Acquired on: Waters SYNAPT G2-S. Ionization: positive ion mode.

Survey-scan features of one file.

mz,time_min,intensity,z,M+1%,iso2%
182.963,0.46,4.6e5,-,-,-
183.964,0.46,1.1e5,-,-,-
110.009,0.46,6.4e4,1,15,13
200.973,0.46,2.6e4,-,-,-
129.015,0.46,2.0e4,-,-,-
225.987,0.46,1.7e4,-,-,-
185.962,0.46,1.5e4,-,-,-
224.991,0.46,1.5e4,-,-,-
214.917,0.46,1.4e4,-,-,-
309.166,0.48,1.2e4,-,-,-
162.113,0.53,1.0e5,-,-,-
381.080,0.55,1.4e5,1,10,7
143.082,0.55,1.4e5,-,-,-
705.185,0.55,2.5e4,1,22,-
203.151,0.55,2.2e4,-,-,-
225.124,0.55,1.0e4,-,-,-
141.066,0.55,8.3e3,-,-,-
689.211,0.55,8.3e3,-,-,-
144.103,0.57,2.8e6,-,-,-
365.106,0.57,8.6e4,1,12,3
543.132,0.57,3.4e4,1,16,10
527.158,0.57,1.7e4,1,18,-
198.088,0.57,1.5e4,-,-,-
140.071,0.59,1.9e4,-,-,-
127.051,0.59,1.9e4,-,-,-
259.093,0.59,1.5e4,-,-,-
189.124,0.59,8.7e3,-,-,-
212.103,0.61,3.6e4,1,9,3
123.056,0.61,1.3e4,-,-,-
110.060,0.61,9.1e3,-,-,-
124.087,0.61,8.5e3,-,-,-
189.088,0.61,8.1e3,1,9,-
170.093,0.61,7.6e3,-,-,-
160.134,0.63,5.1e4,1,7,-
211.069,0.63,4.1e4,-,-,-
130.050,0.63,2.0e4,-,-,-
173.093,0.63,1.5e4,-,-,-
114.055,0.63,1.3e4,-,-,-
174.088,0.63,1.2e4,-,-,-
116.071,0.63,1.0e4,1,6,-
136.062,0.64,3.2e4,-,-,-
165.103,0.64,1.1e4,-,-,-
215.017,0.66,1.1e5,1,6,-
409.020,0.66,5.1e4,1,11,3
199.043,0.66,1.6e4,-,-,-
407.032,0.66,8.9e3,-,-,-
391.009,0.66,8.4e3,1,12,-
167.093,0.66,8.3e3,-,-,-
231.098,0.68,4.1e4,1,10,-
196.061,0.68,2.1e4,-,-,-
209.056,0.68,2.1e4,1,22,-
361.172,0.68,1.0e4,1,17,-
213.087,0.68,8.8e3,-,-,-
217.130,0.69,1.4e5,1,9,2
286.141,0.69,2.6e4,-,-,-
469.106,0.69,2.3e4,1,17,11
267.059,0.69,2.2e4,-,-,-
186.088,0.69,2.1e4,-,-,-
191.046,0.69,1.0e4,-,-,-
256.105,0.69,1.0e4,-,-,-
269.125,0.69,9.9e3,-,-,-
155.046,0.69,7.7e3,-,-,-
200.103,0.69,7.7e3,-,-,-
321.116,0.69,7.6e3,-,-,-
158.118,0.71,1.8e6,1,7,-
139.051,0.71,1.9e5,1,5,-
314.124,0.71,5.0e4,1,17,-
150.078,0.71,4.5e4,-,-,-
130.087,0.71,3.2e4,1,8,-
169.036,0.71,1.8e4,-,-,-
294.145,0.71,1.4e4,-,-,-
356.134,0.71,1.2e4,1,17,-
188.103,0.71,1.1e4,-,-,-
121.065,0.71,1.0e4,-,-,-
245.150,0.71,9.7e3,-,-,-
124.040,0.71,9.5e3,-,-,-
195.113,0.71,7.8e3,-,-,-
204.123,0.73,7.9e4,1,9,-
123.056,0.73,7.6e4,1,6,-
259.129,0.73,6.2e4,-,-,-
213.124,0.73,2.2e4,-,-,-
262.129,0.73,1.6e4,1,12,-
343.161,0.73,1.6e4,1,19,-
283.140,0.73,1.3e4,-,-,-
137.046,0.73,9.9e3,-,-,-
166.073,0.75,9.6e4,-,-,-
229.155,0.75,6.3e4,1,10,-
301.151,0.75,5.1e4,-,-,-
228.098,0.75,2.7e4,-,-,-
215.017,0.75,2.1e4,-,-,-
190.119,0.75,1.1e4,1,9,-
104.053,0.75,1.0e4,-,-,-
330.060,0.76,6.4e4,-,-,-
169.061,0.76,3.9e4,-,-,-
342.155,0.76,2.1e4,-,-,-
345.093,0.76,1.9e4,-,-,-
152.035,0.76,9.5e3,-,-,-
153.041,0.76,8.3e3,-,-,-
182.082,0.78,2.5e4,-,-,-
130.050,0.78,1.7e4,-,-,-
